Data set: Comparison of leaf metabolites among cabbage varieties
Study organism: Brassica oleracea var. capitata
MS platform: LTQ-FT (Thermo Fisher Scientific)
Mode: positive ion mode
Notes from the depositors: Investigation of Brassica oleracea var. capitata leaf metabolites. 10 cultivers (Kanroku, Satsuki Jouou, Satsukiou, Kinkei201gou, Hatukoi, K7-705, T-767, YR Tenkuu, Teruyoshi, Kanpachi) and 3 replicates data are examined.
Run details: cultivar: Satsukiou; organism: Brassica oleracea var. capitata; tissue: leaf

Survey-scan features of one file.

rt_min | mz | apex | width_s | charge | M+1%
0.57 | 405.219 | 1.0e4 | 7 | - | -
0.57 | 818.868 | 8.9e3 | 7 | - | -
0.57 | 1102.776 | 8.7e3 | 17 | - | -
0.57 | 640.288 | 8.6e3 | 10 | - | -
0.60 | 235.176 | 1.9e4 | 19 | - | -
0.65 | 310.002 | 5.8e4 | 8 | - | -
0.65 | 380.032 | 3.1e4 | 13 | - | -
0.65 | 154.001 | 3.0e4 | 12 | - | -
0.65 | 304.646 | 2.2e4 | 16 | - | -
0.65 | 311.999 | 1.8e4 | 9 | - | -
0.65 | 154.999 | 1.6e4 | 11 | - | -
0.65 | 269.948 | 1.4e4 | 14 | - | -
0.65 | 1361.216 | 1.3e4 | 14 | - | -
0.65 | 203.095 | 1.0e4 | 14 | - | -
0.65 | 1361.718 | 9.2e3 | 14 | - | -
0.65 | 1115.023 | 9.0e3 | 16 | - | -
0.65 | 117.590 | 8.6e3 | 13 | - | -
0.75 | 1124.722 | 1.2e4 | 66 | - | -
0.75 | 153.998 | 1.0e4 | 9 | - | -
0.75 | 307.989 | 8.7e3 | 13 | - | -
0.81 | 236.184 | 3.7e4 | 11 | - | -
1.00 | 1101.618 | 1.6e4 | 22 | - | -
1.00 | 570.827 | 9.9e3 | 25 | - | -
1.00 | 267.949 | 9.7e3 | 14 | - | -
1.08 | 1360.762 | 3.8e4 | 8 | - | -
1.08 | 1114.554 | 3.4e4 | 11 | - | -
1.08 | 810.956 | 2.8e4 | 10 | - | -
1.08 | 380.032 | 2.7e4 | 10 | - | -
1.08 | 811.440 | 2.6e4 | 6 | - | -
1.08 | 405.461 | 2.1e4 | 20 | - | -
1.08 | 818.397 | 2.0e4 | 9 | 1 | 22
1.08 | 834.911 | 2.0e4 | 20 | - | -
1.08 | 304.646 | 1.9e4 | 12 | - | -
1.08 | 551.353 | 1.6e4 | 17 | - | -
1.08 | 609.229 | 1.6e4 | 10 | - | -
1.08 | 1104.709 | 1.6e4 | 10 | - | -
1.08 | 1080.890 | 1.5e4 | 8 | - | -
1.08 | 1116.059 | 1.5e4 | 10 | - | -
1.08 | 311.988 | 1.4e4 | 16 | - | -
1.08 | 309.986 | 1.2e4 | 8 | - | -
1.08 | 405.204 | 1.1e4 | 15 | - | -
1.08 | 308.977 | 1.1e4 | 10 | - | -
1.08 | 308.997 | 1.1e4 | 11 | - | -
1.08 | 1217.518 | 1.0e4 | 20 | - | -
1.08 | 610.241 | 9.7e3 | 20 | - | -
1.08 | 1101.556 | 9.4e3 | 10 | - | -
1.08 | 405.219 | 8.6e3 | 10 | - | -
1.11 | 265.955 | 1.9e4 | 11 | - | -
1.21 | 311.002 | 4.5e4 | 16 | - | -
1.21 | 235.176 | 2.8e4 | 9 | - | -
1.21 | 1495.744 | 9.1e3 | 20 | - | -
1.23 | 236.184 | 5.7e4 | 28 | - | -
1.23 | 309.991 | 5.5e4 | 6 | - | -
1.23 | 304.641 | 5.4e4 | 9 | - | -
1.23 | 1361.266 | 4.9e4 | 11 | 2 | 105
1.23 | 609.238 | 4.0e4 | 12 | - | -
1.23 | 610.261 | 3.8e4 | 9 | - | -
1.23 | 1115.057 | 3.8e4 | 9 | - | -
1.23 | 405.196 | 2.4e4 | 6 | - | -
1.23 | 311.992 | 2.4e4 | 6 | - | -
1.23 | 405.210 | 2.0e4 | 12 | - | -
1.23 | 1115.558 | 2.0e4 | 12 | - | -
1.23 | 405.447 | 2.0e4 | 6 | - | -
1.23 | 834.409 | 2.0e4 | 9 | 1 | 49
1.23 | 304.645 | 1.8e4 | 12 | - | -
1.23 | 811.901 | 1.6e4 | 6 | - | -
1.23 | 154.000 | 1.6e4 | 26 | - | -
1.23 | 570.326 | 1.5e4 | 8 | - | -
1.23 | 405.201 | 1.5e4 | 8 | - | -
1.23 | 609.314 | 1.5e4 | 22 | - | -
1.23 | 153.998 | 1.4e4 | 6 | - | -
1.23 | 609.230 | 1.2e4 | 12 | - | -
1.23 | 376.033 | 1.2e4 | 6 | - | -
1.23 | 309.986 | 1.0e4 | 6 | - | -
1.23 | 534.937 | 1.0e4 | 14 | - | -
1.23 | 1101.771 | 1.0e4 | 38 | - | -
1.23 | 551.854 | 9.9e3 | 14 | - | -
1.23 | 405.451 | 9.8e3 | 9 | - | -
1.23 | 829.392 | 9.3e3 | 9 | - | -
1.23 | 304.629 | 9.1e3 | 12 | - | -
1.23 | 818.370 | 9.1e3 | 9 | - | -
1.23 | 305.143 | 8.6e3 | 12 | - | -
1.26 | 380.032 | 2.8e4 | 12 | - | -
1.26 | 235.183 | 2.7e4 | 8 | - | -
1.26 | 1123.721 | 1.8e4 | 20 | - | -
1.26 | 154.001 | 1.6e4 | 8 | - | -
1.26 | 307.989 | 1.5e4 | 14 | - | -
1.44 | 236.184 | 5.0e4 | 16 | - | -
1.44 | 304.634 | 3.6e4 | 8 | - | -
1.44 | 540.947 | 3.1e4 | 8 | 3 | 52
1.44 | 405.196 | 3.1e4 | 8 | - | -
1.44 | 812.421 | 3.0e4 | 8 | - | -
1.44 | 834.408 | 2.3e4 | 8 | - | -
1.44 | 405.447 | 2.2e4 | 8 | - | -
1.44 | 311.988 | 2.1e4 | 8 | - | -
1.44 | 380.032 | 2.0e4 | 12 | - | -
1.44 | 269.948 | 1.7e4 | 8 | - | -
1.44 | 1080.552 | 1.7e4 | 10 | - | -
1.44 | 570.827 | 1.6e4 | 15 | - | -
1.44 | 405.201 | 1.6e4 | 8 | - | -
